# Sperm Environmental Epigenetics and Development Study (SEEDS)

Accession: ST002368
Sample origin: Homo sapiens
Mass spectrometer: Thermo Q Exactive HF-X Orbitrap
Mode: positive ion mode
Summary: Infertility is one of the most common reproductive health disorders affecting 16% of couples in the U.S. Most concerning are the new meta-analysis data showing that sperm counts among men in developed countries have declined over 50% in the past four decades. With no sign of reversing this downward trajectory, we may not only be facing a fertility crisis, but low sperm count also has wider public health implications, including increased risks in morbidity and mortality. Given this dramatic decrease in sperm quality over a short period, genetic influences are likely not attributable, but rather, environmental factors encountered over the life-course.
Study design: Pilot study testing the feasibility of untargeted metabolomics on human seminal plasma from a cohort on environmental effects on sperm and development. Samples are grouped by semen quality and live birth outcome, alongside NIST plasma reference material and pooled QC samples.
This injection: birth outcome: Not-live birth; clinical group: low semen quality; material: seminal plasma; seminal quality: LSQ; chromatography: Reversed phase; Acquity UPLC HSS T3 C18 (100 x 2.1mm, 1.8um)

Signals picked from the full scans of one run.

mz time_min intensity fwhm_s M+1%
118.1227 16.62 6.8e7 7 -
87.0805 16.64 9.7e7 12 -
381.2973 16.69 4.8e9 6 23
341.3048 16.69 6.9e8 6 22
359.3153 16.69 4.2e8 6 23
739.6060 16.69 9.5e7 7 47
87.0805 16.69 7.5e7 4 -
267.2680 16.69 6.2e7 6 18
566.4297 16.69 5.4e7 7 -
95.3229 16.69 4.7e7 7 -
376.3420 16.69 4.0e7 9 -
87.0805 16.74 9.3e7 7 -
134.1176 16.79 4.6e7 6 -
413.2661 16.87 2.5e8 5 27
391.2841 16.87 3.7e7 5 -
167.9828 16.95 1.1e8 20 2
120.9795 16.95 7.8e7 17 -
168.9803 16.95 7.0e7 20 -
164.9846 16.95 5.8e7 22 -
134.1176 16.95 5.5e7 9 -
199.0111 16.95 3.8e7 22 -
120.9795 17.05 8.8e7 6 -
409.3287 17.10 9.0e7 5 25
87.0805 17.10 8.3e7 8 -
120.9795 17.10 8.2e7 6 -
122.9749 17.16 3.7e7 9 -
118.1227 17.18 9.9e7 13 -
120.9795 17.18 9.6e7 10 -
168.9803 17.18 8.2e7 11 -
199.0111 17.18 4.1e7 11 -
87.0805 17.21 8.8e7 19 -
441.2976 17.24 1.1e8 10 29
167.9828 17.26 1.4e8 32 -
168.9804 17.26 8.3e7 8 -
164.9846 17.26 5.8e7 11 -
134.1176 17.26 5.6e7 8 -
199.0111 17.26 4.4e7 11 -
122.9749 17.26 4.3e7 24 -
122.9749 17.37 3.7e7 17 -
120.9796 17.42 8.9e7 6 -
166.9850 17.47 2.2e8 52 -
164.9846 17.47 5.6e7 9 -
120.9795 17.61 1.2e8 21 -
118.1227 17.61 1.0e8 33 -
164.9846 17.61 6.0e7 6 -
134.1176 17.61 5.9e7 24 -
166.9850 17.74 2.4e8 25 3
87.0805 17.74 8.5e7 29 -
164.9846 17.74 6.0e7 10 -
199.0111 17.74 5.2e7 25 -
118.1227 17.79 9.4e7 12 -
122.9749 17.79 4.1e7 8 -
104.1071 17.79 3.7e7 37 -
87.0805 17.87 7.2e7 9 -
703.5752 17.87 7.1e7 6 43
199.0111 17.89 5.1e7 9 -
104.1070 17.89 3.7e7 17 -
167.9827 17.92 1.5e8 8 -
120.9795 17.92 1.2e8 13 -
87.0805 17.92 8.0e7 8 -
164.9845 17.92 5.8e7 9 -
122.9749 17.92 4.6e7 13 -
192.0084 17.92 3.8e7 9 -
118.1227 18.00 1.1e8 35 -
134.1176 18.00 6.2e7 19 -
87.0805 18.05 7.9e7 5 -
120.9795 18.11 1.1e8 8 -
87.0805 18.11 8.1e7 13 -
560.5016 18.21 3.7e7 6 -
166.9850 18.29 2.6e8 22 -
164.9846 18.29 6.4e7 22 -
122.9749 18.29 5.0e7 16 -
192.0085 18.29 4.1e7 16 -
120.9795 18.37 1.3e8 10 -
369.3515 18.48 1.9e8 6 29
166.9850 18.53 2.9e8 16 3
167.9828 18.53 1.6e8 14 -
120.9795 18.53 1.4e8 12 -
87.0805 18.53 7.9e7 8 -
122.9749 18.53 5.5e7 14 -
199.0111 18.58 6.1e7 16 -
120.9795 18.63 1.5e8 6 -
87.0805 18.63 8.0e7 13 -
122.9749 18.63 5.8e7 5 -
118.1227 18.66 1.0e8 16 -
121.9873 18.66 3.9e7 30 -
122.9749 18.69 6.2e7 10 -
120.9795 18.74 1.6e8 19 -
166.9850 18.77 3.1e8 13 3
167.9828 18.77 1.6e8 14 -
118.1227 18.77 1.1e8 37 -
134.1176 18.77 6.2e7 6 -
167.9828 18.90 1.6e8 19 3
87.0805 18.93 7.5e7 13 -
122.9750 19.01 6.1e7 9 -
164.9846 19.03 8.0e7 19 -
120.9795 19.06 1.6e8 21 -
199.0111 19.06 7.0e7 17 -
685.4361 19.06 3.8e7 6 42
122.9749 19.09 6.5e7 22 -
134.1175 19.11 5.2e7 8 -
122.9749 19.19 6.7e7 8 -
167.9828 19.27 1.5e8 10 -
87.0805 19.27 8.3e7 19 -
134.1176 19.27 5.9e7 19 -
120.9795 19.32 1.8e8 24 -
118.1227 19.32 1.0e8 13 -
134.1177 19.32 5.9e7 11 -
166.9850 19.35 3.7e8 33 3
